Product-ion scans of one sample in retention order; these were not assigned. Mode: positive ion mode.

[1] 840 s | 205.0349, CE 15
192.1379 ... 999
193.1446 ... 389
178.1215 ... 255
192.1431 ... 215
177.1152 ... 117
160.0770 ... 107
176.1063 ... 86
191.0883 ... 82
163.0969 ... 80
134.0611 ... 74
193.1501 ... 69
163.0752 ... 66
145.9793 ... 60
119.0168 ... 53
137.0976 ... 51
145.0730 ... 51
162.0562 ... 49
179.1205 ... 49
123.0680 ... 47
122.9569 ... 45
119.1071 ... 43
141.0713 ... 43

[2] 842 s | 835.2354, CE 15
357.0658 ... 999
356.0679 ... 762
355.0659 ... 563
281.0478 ... 537
281.0536 ... 471
283.0470 ... 443
341.0203 ... 442
266.9962 ... 411
283.0595 ... 385
269.0017 ... 340
358.0671 ... 286
357.0780 ... 252
402.9851 ... 239
209.0329 ... 210
282.0551 ... 204
697.3604 ... 199
150.0448 ... 194
149.0610 ... 191
147.0659 ... 189
326.9657 ... 180
284.0495 ... 178
678.9736 ... 178

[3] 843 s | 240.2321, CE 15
183.1072 ... 999
155.1152 ... 845
171.1187 ... 749
194.1579 ... 730
163.0070 ... 711
110.0648 ... 653
213.1844 ... 653
189.1137 ... 594
150.0919 ... 577
182.9109 ... 557
182.0069 ... 519
124.9521 ... 500
209.0147 ... 500
157.0661 ... 480
240.2346 ... 461
174.9913 ... 442
195.0121 ... 384
138.9510 ... 365
183.0970 ... 365
165.0693 ... 359
115.0064 ... 346
122.9544 ... 346

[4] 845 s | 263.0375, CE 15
227.2200 ... 999
130.9466 ... 427
123.0396 ... 379
199.1726 ... 370
154.0910 ... 338
164.0490 ... 330
248.0978 ... 330
252.9947 ... 330
132.0758 ... 314
243.1697 ... 314
158.0947 ... 306
167.1217 ... 298
175.1562 ... 290
140.9311 ... 276
226.9681 ... 266
258.9833 ... 266
135.1641 ... 258
205.9266 ... 250
147.1445 ... 242
151.0264 ... 242
247.1775 ... 234
193.0467 ... 226

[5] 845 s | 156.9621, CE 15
143.1399 ... 999
110.0725 ... 950
116.0637 ... 688
138.9481 ... 540
122.0378 ... 524
117.0592 ... 491
133.0659 ... 425
132.0466 ... 377
156.9621 ... 311
139.8604 ... 229

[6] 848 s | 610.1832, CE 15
355.0697 ... 999
266.9973 ... 900
281.0508 ... 743
221.0827 ... 440
400.9841 ... 413
357.0670 ... 406
356.0699 ... 380
147.0657 ... 259
267.9976 ... 245
440.6595 ... 129
149.0452 ... 100
283.0516 ... 94
265.0251 ... 93
266.0161 ... 93
282.0530 ... 92
208.0365 ... 86
402.9809 ... 82
285.0101 ... 81
216.9235 ... 65
265.0877 ... 64
284.2654 ... 62
401.9847 ... 61

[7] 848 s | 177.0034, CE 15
156.9668 ... 999
161.1061 ... 903
100.0233 ... 615
154.9821 ... 572
120.9422 ... 519
140.9467 ... 480
121.0883 ... 461
140.9388 ... 403
159.0407 ... 403
148.0992 ... 384
135.1052 ... 365
146.0584 ... 307
118.0382 ... 288
162.9882 ... 269

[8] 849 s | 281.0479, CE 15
198.9196 ... 999
218.8032 ... 244
250.9662 ... 206
223.1852 ... 203
244.8841 ... 177
203.0489 ... 165
148.0917 ... 148
218.1506 ... 148
216.9329 ... 148
240.2651 ... 139
165.9734 ... 136
155.8290 ... 131
180.9120 ... 130
210.0492 ... 125
269.9094 ... 125
200.9175 ... 119
259.8217 ... 116
216.9253 ... 116
148.0127 ... 113
195.7750 ... 113
223.0289 ... 113
259.9434 ... 113

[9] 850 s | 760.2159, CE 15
281.0493 ... 999
282.0500 ... 488
283.0479 ... 342
343.0157 ... 295
147.0671 ... 247
221.0820 ... 240
207.0322 ... 237
341.0185 ... 211
760.2146 ... 205
355.0700 ... 188
342.0154 ... 161
415.0291 ... 123
416.0356 ... 115
356.0666 ... 113
417.0331 ... 109
223.0817 ... 108
430.0880 ... 107
503.1069 ... 104
429.0859 ... 103
284.0476 ... 74
209.0281 ... 72
300.0600 ... 71

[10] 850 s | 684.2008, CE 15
341.0172 ... 999
221.0845 ... 460
429.0861 ... 437
355.0699 ... 373
281.0509 ... 327
207.0324 ... 306
266.9997 ... 259
342.0180 ... 191
147.0652 ... 179
430.0890 ... 174
343.0143 ... 170
324.9831 ... 165
431.0825 ... 89
208.0332 ... 87
359.0265 ... 77
266.9942 ... 68
295.1057 ... 67
400.9818 ... 65
564.6788 ... 62
149.0448 ... 61
282.0549 ... 59
325.9846 ... 56

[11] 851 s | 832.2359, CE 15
355.0693 ... 999
281.0500 ... 548
221.0842 ... 509
356.0721 ... 367
282.0499 ... 255
341.0196 ... 239
147.0660 ... 180
429.0865 ... 174
267.0001 ... 163
283.0484 ... 160
266.9934 ... 158
207.0326 ... 151
357.0685 ... 133
281.0579 ... 129
222.0867 ... 116
343.0143 ... 116
832.2382 ... 107
326.9654 ... 90
223.0847 ... 85
503.1031 ... 72
268.0016 ... 67
415.0393 ... 57

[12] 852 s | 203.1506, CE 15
124.9750 ... 999
152.1075 ... 562
122.9553 ... 531
140.1176 ... 469
118.0604 ... 406
123.9555 ... 390
133.0911 ... 373
104.9463 ... 344
122.0714 ... 328
158.1269 ... 312
144.9833 ... 297
147.1026 ... 297
156.8690 ... 297
191.0946 ... 297
176.1105 ... 281
145.0748 ... 250
139.0718 ... 234
152.9704 ... 234
159.1348 ... 234
189.0595 ... 234
124.9692 ... 126

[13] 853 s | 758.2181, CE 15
281.0512 ... 999
341.0161 ... 502
221.0856 ... 263
283.0484 ... 228
282.0522 ... 225
147.0655 ... 217
355.0708 ... 208
415.0359 ... 158
429.0890 ... 152
266.9994 ... 149
221.0812 ... 132
326.9657 ... 121
282.0462 ... 119
342.0159 ... 117
505.1067 ... 100
758.2159 ... 94
343.0113 ... 90
149.0494 ... 89
222.0833 ... 85
503.1017 ... 74
207.0289 ... 69
564.6641 ... 66

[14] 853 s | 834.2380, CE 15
355.0693 ... 999
281.0515 ... 579
221.0838 ... 474
356.0680 ... 448
357.0749 ... 232
283.0486 ... 222
357.0635 ... 219
282.0539 ... 209
266.9970 ... 171
207.0313 ... 156
429.0890 ... 150
341.0172 ... 149
356.0762 ... 145
223.0858 ... 143
342.0212 ... 143
503.1108 ... 141
834.2356 ... 117
268.9973 ... 117
416.0339 ... 112
343.0180 ... 110
222.0859 ... 90
225.0459 ... 85

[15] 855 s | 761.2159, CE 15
281.0524 ... 999
282.0500 ... 817
283.0475 ... 767
343.0134 ... 755
207.0335 ... 453
357.0653 ... 325
341.0171 ... 291
147.0669 ... 232
221.0853 ... 190
359.0308 ... 180
356.0664 ... 176
103.0407 ... 153
345.0169 ... 153
431.0771 ... 141
761.2189 ... 135
222.0826 ... 134
505.0988 ... 133
344.0108 ... 129
355.0668 ... 129
148.0672 ... 122
326.9624 ... 120
342.0155 ... 118

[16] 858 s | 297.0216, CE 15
198.9190 ... 999
265.0212 ... 893
115.0544 ... 553
248.9881 ... 547
140.0700 ... 538
260.8408 ... 500
226.9356 ... 454
216.9277 ... 394
200.9316 ... 325
207.1427 ... 325
146.1680 ... 295
129.0170 ... 288
161.0146 ... 272
196.0747 ... 272
248.9809 ... 261
205.0149 ... 257
178.9686 ... 250
244.1247 ... 250
253.1425 ... 250
127.0575 ... 242
267.0271 ... 222
190.0738 ... 220

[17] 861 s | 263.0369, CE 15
240.0111 ... 999
110.1236 ... 985
123.1411 ... 916
223.8836 ... 902
142.9650 ... 763
195.0655 ... 708
173.1736 ... 680
143.8284 ... 638
216.8546 ... 611
165.1034 ... 597
192.0947 ... 555
136.1523 ... 513
142.1011 ... 500
251.0494 ... 500
156.0424 ... 472
211.0451 ... 472
250.0133 ... 472
233.1889 ... 458
246.0978 ... 444
127.9138 ... 416
131.0692 ... 416
140.9856 ... 402

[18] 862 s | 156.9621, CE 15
143.1767 ... 999

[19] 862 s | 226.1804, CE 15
226.1777 ... 999
152.1062 ... 968
124.9741 ... 921
210.1048 ... 784
152.0690 ... 584
192.0596 ... 584
209.1295 ... 584
124.9692 ... 539
193.9805 ... 522
155.9823 ... 506
192.0997 ... 492
212.0456 ... 446
192.9767 ... 430
103.0532 ... 415
136.0854 ... 400
162.9360 ... 369
182.1262 ... 369
210.0683 ... 367
107.0134 ... 353
137.1405 ... 353
142.9462 ... 353
150.0545 ... 353

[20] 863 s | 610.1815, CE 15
266.9997 ... 999
221.0833 ... 566
355.0702 ... 428
281.0490 ... 364
355.0633 ... 296
281.0544 ... 286
356.0649 ... 278
357.0662 ... 268
222.0850 ... 214
267.9974 ... 202
400.9893 ... 197
282.0500 ... 193
221.1910 ... 184
357.7279 ... 175
402.9787 ... 172
326.9653 ... 170
337.8227 ... 170
139.0409 ... 168
415.0393 ... 166
356.0729 ... 157
602.5634 ... 150
266.9901 ... 130

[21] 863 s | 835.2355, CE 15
281.0504 ... 999
355.0674 ... 947
221.0876 ... 817
835.2347 ... 681
356.0689 ... 574
357.0632 ... 534
663.5872 ... 501
355.0745 ... 455
222.0850 ... 433
357.0724 ... 431
431.0838 ... 399
775.4279 ... 388
283.0503 ... 377
342.0206 ... 320
429.0858 ... 308
207.0306 ... 307
268.9912 ... 279
300.0644 ... 267
455.9361 ... 259
326.9698 ... 227
208.0340 ... 218
401.9767 ... 218

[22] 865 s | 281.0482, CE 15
198.9172 ... 999
216.9297 ... 239
199.9189 ... 222
235.9417 ... 180
212.9798 ... 120
100.0993 ... 116
184.9857 ... 116
236.1288 ... 113
172.1848 ... 104
177.1646 ... 93
205.1245 ... 86
200.9245 ... 83
276.0485 ... 82
110.1382 ... 82
178.9832 ... 80
196.9365 ... 77
127.9043 ... 75
141.0927 ... 75
169.0983 ... 73
178.0752 ... 71
183.1061 ... 71
245.0233 ... 71

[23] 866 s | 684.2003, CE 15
341.0176 ... 999
429.0871 ... 436
355.0706 ... 386
342.0163 ... 348
221.0856 ... 308
207.0321 ... 283
281.0499 ... 279
266.9999 ... 207
430.0902 ... 179
343.0099 ... 155
684.1945 ... 150
343.0179 ... 112
147.0687 ... 107
324.9850 ... 105
359.0297 ... 99
356.0696 ... 95
149.0479 ... 91
281.0587 ... 88
282.0501 ... 83
285.0097 ... 81
431.0832 ... 74
400.9900 ... 74

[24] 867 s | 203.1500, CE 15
124.9733 ... 999
158.1321 ... 983
176.0698 ... 968
116.0741 ... 815
154.9811 ... 779
174.0647 ... 768
147.0931 ... 630
192.1409 ... 584
122.9594 ... 532
189.0866 ... 522
132.0631 ... 492
163.0597 ... 476
103.0275 ... 458
106.9630 ... 446
125.9705 ... 384
169.0154 ... 384
147.0784 ... 321
119.0593 ... 307
157.9562 ... 292
175.1226 ... 292
177.0612 ... 292
162.9879 ... 261

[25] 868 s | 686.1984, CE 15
343.0135 ... 999
341.0207 ... 880
221.0848 ... 863
342.0171 ... 700
357.0650 ... 619
355.0728 ... 600
356.0717 ... 564
429.0890 ... 550
686.2045 ... 542
430.0895 ... 529
341.0105 ... 473
222.0865 ... 466
281.0513 ... 463
207.0297 ... 405
402.9797 ... 284
385.8648 ... 275
282.0547 ... 260
148.0668 ... 255
147.0671 ... 249
431.0872 ... 225
325.9880 ... 214
268.0000 ... 206

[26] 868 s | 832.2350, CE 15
355.0700 ... 999
281.0504 ... 973
221.0854 ... 699
356.0703 ... 461
267.0005 ... 397
355.0639 ... 368
207.0323 ... 331
832.2393 ... 282
341.0133 ... 276
357.0677 ... 269
147.0670 ... 254
282.0548 ... 244
266.9938 ... 190
341.0247 ... 178
415.0421 ... 171
343.0139 ... 123
208.0353 ... 103
415.0335 ... 101
400.9878 ... 100
417.0326 ... 98
342.0179 ... 95
149.0482 ... 92

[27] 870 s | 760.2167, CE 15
283.0493 ... 999
282.0513 ... 865
281.0475 ... 771
221.0863 ... 624
281.0547 ... 561
341.0172 ... 558
207.0319 ... 527
355.0719 ... 473
343.0110 ... 328
342.0179 ... 301
222.0870 ... 276
326.9691 ... 270
430.0894 ... 262
760.2152 ... 253
267.9982 ... 246
147.0683 ... 234
223.0800 ... 232
505.1017 ... 213
149.0459 ... 206
415.0305 ... 201
148.0660 ... 191
429.0843 ... 183

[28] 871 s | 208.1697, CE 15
192.1383 ... 999
178.1214 ... 932
193.1435 ... 896
208.1697 ... 562
122.9561 ... 438
177.1139 ... 267
193.1496 ... 245
165.1177 ... 222
165.1117 ... 204
162.0956 ... 177
176.1082 ... 159
123.0752 ... 129
140.9686 ... 102
177.1084 ... 100
133.0555 ... 93
143.0746 ... 93
123.0685 ... 87
179.1591 ... 87
194.1711 ... 87
126.0926 ... 84
162.0870 ... 81
163.1209 ... 81

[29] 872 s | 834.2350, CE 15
281.0508 ... 999
355.0711 ... 837
221.0835 ... 802
356.0723 ... 584
147.0658 ... 394
342.0171 ... 366
355.0636 ... 351
282.0508 ... 329
222.0868 ... 323
358.0668 ... 284
357.0675 ... 283
416.0350 ... 212
282.0594 ... 188
267.9998 ... 185
149.0434 ... 180
283.0474 ... 177
300.0675 ... 171
342.0312 ... 167
344.0154 ... 164
429.0923 ... 147
711.4323 ... 143
682.0235 ... 139

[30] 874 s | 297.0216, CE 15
198.9140 ... 999
198.9212 ... 959
281.0521 ... 482
266.0197 ... 388
132.0818 ... 366
252.1898 ... 358
217.9248 ... 336
182.9230 ... 307
196.1329 ... 292
268.2666 ... 270
216.8624 ... 263
178.9498 ... 249
191.0481 ... 241
166.0139 ... 234
277.9312 ... 234
178.1269 ... 227
282.0452 ... 220
128.0408 ... 219
187.1013 ... 219
151.1026 ... 205
189.1017 ... 205
283.0588 ... 205

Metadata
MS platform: Waters SYNAPT G2-S
